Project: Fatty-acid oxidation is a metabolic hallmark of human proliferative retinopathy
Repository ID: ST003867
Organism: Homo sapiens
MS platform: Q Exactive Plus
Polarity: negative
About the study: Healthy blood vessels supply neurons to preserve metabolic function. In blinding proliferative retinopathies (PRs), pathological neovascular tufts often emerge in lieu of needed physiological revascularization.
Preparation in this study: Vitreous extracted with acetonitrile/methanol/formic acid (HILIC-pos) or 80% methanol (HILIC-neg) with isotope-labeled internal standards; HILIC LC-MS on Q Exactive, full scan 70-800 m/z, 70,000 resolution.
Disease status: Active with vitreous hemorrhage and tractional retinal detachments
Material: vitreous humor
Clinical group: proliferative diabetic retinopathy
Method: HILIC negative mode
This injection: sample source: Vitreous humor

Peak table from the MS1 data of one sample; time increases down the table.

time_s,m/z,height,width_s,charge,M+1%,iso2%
201,286.105,2.6e5,2,-,-,-
202,373.011,1.5e6,51,1,14,-
202,209.004,1.1e6,57,-,-,-
202,591.026,1.1e6,28,-,-,-
202,510.025,3.1e5,3,-,-,-
202,144.024,2.7e5,7,-,-,-
202,214.081,2.6e5,3,-,-,-
202,139.979,2.6e5,7,-,-,-
203,177.047,2.6e5,2,-,-,-
203,82.954,1.5e5,6,-,-,-
204,166.018,6.4e5,6,-,-,-
204,214.082,3.0e5,1,-,-,-
204,413.003,1.7e5,5,-,-,-
204,246.981,2.3e5,2,-,-,-
205,277.028,1.1e6,59,-,-,-
205,212.085,3.8e5,7,-,-,-
205,338.095,2.6e5,4,-,-,-
205,177.047,2.4e5,2,-,-,-
205,194.997,1.8e5,4,-,-,-
206,216.031,3.1e5,4,-,-,-
206,214.079,2.3e5,2,-,-,-
206,176.984,3.0e5,2,-,-,-
206,420.098,2.1e5,4,-,-,-
206,134.028,1.9e5,4,-,-,-
207,174.088,8.7e5,5,-,-,-
207,256.092,8.2e5,5,-,-,-
207,131.083,7.2e5,6,-,-,-
207,127.040,2.6e5,3,-,-,-
207,117.056,1.2e6,2,-,-,-
207,303.005,1.6e5,2,-,-,-
207,212.064,3.9e5,5,-,-,-
207,305.037,2.0e5,3,-,-,-
208,196.029,2.9e5,3,-,-,-
208,131.071,2.7e5,1,-,-,-
208,109.041,4.2e5,2,-,-,-
208,212.086,3.3e5,4,-,-,-
208,391.238,1.7e5,5,-,-,-
209,146.059,6.1e5,6,-,-,-
209,212.064,3.7e5,2,-,-,-
209,295.052,1.9e5,2,-,-,-
210,214.082,3.1e5,4,-,-,-
210,435.276,2.3e5,2,-,-,-
210,413.053,1.4e6,7,1,16,-
210,395.116,9.1e5,3,-,-,-
210,364.060,8.5e5,7,-,-,-
210,494.302,5.4e5,27,-,-,-
210,641.128,3.3e5,3,-,-,-
210,101.072,3.2e5,4,-,-,-
210,492.286,3.1e5,11,-,-,-
210,635.360,2.4e5,3,-,-,-
210,551.359,2.4e5,5,-,-,-
210,416.270,2.3e5,2,-,-,-
210,377.055,1.9e5,4,-,-,-
210,432.265,1.8e5,4,-,-,-
210,331.050,1.5e6,6,1,12,-
210,282.057,1.0e6,6,-,-,-
210,525.343,8.4e5,27,-,-,-
210,495.056,8.3e5,7,1,12,-
210,446.064,7.4e5,6,-,-,-
210,468.286,5.3e5,24,-,-,-
210,559.124,4.6e5,4,-,-,-
210,528.066,4.6e5,4,-,-,-
210,157.123,3.4e5,14,-,-,-
210,259.091,3.0e5,3,-,-,-
210,228.062,2.9e5,6,-,-,-
210,434.299,2.8e5,3,-,-,-
210,638.085,2.8e5,7,-,-,-
210,414.255,2.7e5,3,-,-,-
210,481.318,2.5e5,3,-,-,-
210,554.372,2.1e5,2,-,-,-
210,459.059,2.1e5,2,-,-,-
210,186.038,2.0e5,3,-,-,-
210,673.377,1.7e5,3,-,-,-
211,408.284,4.7e5,7,-,-,-
211,128.035,1.5e6,6,-,-,-
211,167.044,1.3e6,6,-,-,-
211,109.041,5.7e5,4,-,-,-
211,577.060,5.2e5,7,-,-,-
211,368.105,2.5e5,2,-,-,-
211,439.307,2.1e5,2,-,-,-
211,581.371,1.9e5,3,-,-,-
211,719.087,6.8e5,5,1,14,-
211,188.986,4.4e5,5,-,-,-
211,610.072,2.3e5,1,-,-,-
211,442.271,2.2e5,3,-,-,-
211,281.062,1.8e5,3,-,-,-
211,249.047,1.5e6,6,-,-,-
211,286.102,1.2e6,5,-,-,-
211,637.083,1.2e6,7,-,-,-
211,433.297,1.1e6,27,-,-,-
211,213.049,6.7e5,6,-,-,-
211,477.119,5.9e5,4,-,-,-
211,425.291,5.7e5,25,1,11,-
211,659.064,2.8e5,3,-,-,-
211,431.016,2.7e5,2,-,-,-
211,450.108,2.4e5,1,-,-,-
211,526.346,2.4e5,3,-,-,-
211,723.132,2.2e5,4,-,-,-
211,476.339,1.8e5,3,-,-,-
212,249.976,1.9e5,2,-,-,-
212,213.074,2.7e5,2,-,-,-
212,495.304,1.8e5,2,-,-,-
212,100.497,1.3e5,8,-,-,-
212,115.040,4.8e5,2,-,-,-
213,230.039,4.3e5,3,-,-,-
213,203.029,3.2e5,3,-,-,-
213,406.249,2.0e5,2,-,-,-
213,75.009,1.4e5,11,-,-,-
213,154.947,1.7e5,2,-,-,-
213,212.064,4.5e5,3,-,-,-
213,196.029,2.3e5,2,-,-,-
213,385.008,1.9e5,3,-,-,-
214,526.346,2.8e5,1,-,-,-
214,486.315,2.7e5,7,-,-,-
214,508.317,2.4e5,2,-,-,-
214,160.911,2.1e5,2,-,-,-
214,143.991,1.0e6,8,-,-,-
214,305.005,3.1e5,22,-,-,-
214,115.040,5.6e5,6,-,-,-
214,283.264,2.2e5,2,-,-,-
214,370.017,1.8e5,4,-,-,-
214,199.059,1.4e6,13,1,12,-
214,366.055,5.0e5,5,-,-,-
214,428.023,3.9e5,2,-,-,-
214,553.037,3.8e5,9,-,-,-
214,202.049,3.7e5,6,-,-,-
214,691.388,3.0e5,3,-,-,-
214,513.019,2.4e5,2,-,-,-
214,493.317,2.1e5,1,-,-,-
215,126.905,9.7e5,6,-,-,-
215,530.061,2.7e5,3,-,-,-
215,206.011,8.3e5,6,-,-,-
215,284.052,6.8e5,6,-,-,-
215,185.007,4.9e5,9,-,-,-
215,344.073,4.8e5,6,-,-,-
215,448.058,4.5e5,5,-,-,-
215,214.082,2.9e5,2,-,-,-
215,612.067,2.0e5,1,-,-,-
216,126.003,3.8e5,4,-,-,-
216,114.056,2.4e5,1,-,-,-
216,383.234,2.1e5,1,-,-,-
216,139.985,1.8e5,2,-,-,-
216,142.023,6.5e5,19,-,-,-
216,263.073,2.6e5,4,-,-,-
216,184.098,2.5e5,3,-,-,-
216,508.079,1.8e5,3,-,-,-
216,212.085,4.0e5,2,-,-,-
216,456.018,1.8e5,3,-,-,-
216,194.057,4.6e5,23,-,-,-
216,141.029,3.9e5,5,-,-,-
216,426.076,2.4e5,6,-,-,-
216,178.087,1.7e5,3,-,-,-
217,141.026,1.2e6,4,-,-,-
217,83.011,1.6e5,2,-,-,-
217,253.021,1.5e5,10,-,-,-
217,673.030,3.2e5,8,-,-,-
217,238.031,2.6e5,4,-,-,-
217,118.059,2.3e5,7,-,-,-
217,349.013,2.1e5,6,-,-,-
217,195.025,3.8e5,14,-,-,-
217,523.037,3.5e5,10,-,-,-
217,716.045,3.4e5,14,-,-,-
217,731.036,3.2e5,2,-,-,-
217,484.040,3.2e5,2,-,-,-
217,195.051,2.7e5,7,-,-,-
217,435.276,2.5e5,2,-,-,-
217,566.044,2.0e5,2,-,-,-
218,74.025,8.3e5,12,-,-,-
218,94.981,6.9e5,26,-,-,-
218,402.037,4.1e5,4,-,-,-
218,320.034,3.5e5,4,-,-,-
218,508.317,2.3e5,2,-,-,-
218,450.323,1.6e5,1,-,-,-
218,635.043,2.8e5,5,-,-,-
218,286.105,2.7e5,3,-,-,-
218,82.003,2.6e5,1,-,-,-
218,235.112,2.4e5,3,-,-,-
218,292.011,1.9e5,3,-,-,-
218,184.062,1.8e5,5,-,-,-
218,432.265,1.7e5,3,-,-,-
218,212.064,3.8e5,4,-,-,-
218,212.085,3.4e5,4,-,-,-
218,439.308,2.0e5,2,-,-,-
219,103.040,1.5e6,2,-,-,-
219,214.082,2.4e5,5,-,-,-
219,567.028,3.3e5,7,-,-,-
219,174.059,2.8e5,5,-,-,-
219,592.029,1.7e5,6,-,-,-
219,510.025,2.7e5,2,-,-,-
219,134.054,2.2e5,7,-,-,-
219,727.364,1.8e5,5,-,-,-
220,211.064,5.1e5,19,-,-,-
220,122.022,3.4e5,6,-,-,-
220,701.027,1.8e5,2,-,-,-
220,331.000,2.0e5,4,-,-,-
221,209.074,1.8e5,6,-,-,-
221,463.307,3.8e5,23,-,-,-
221,128.005,3.1e5,11,-,-,-
221,179.056,2.7e5,9,-,-,-
221,374.015,1.8e5,3,-,-,-
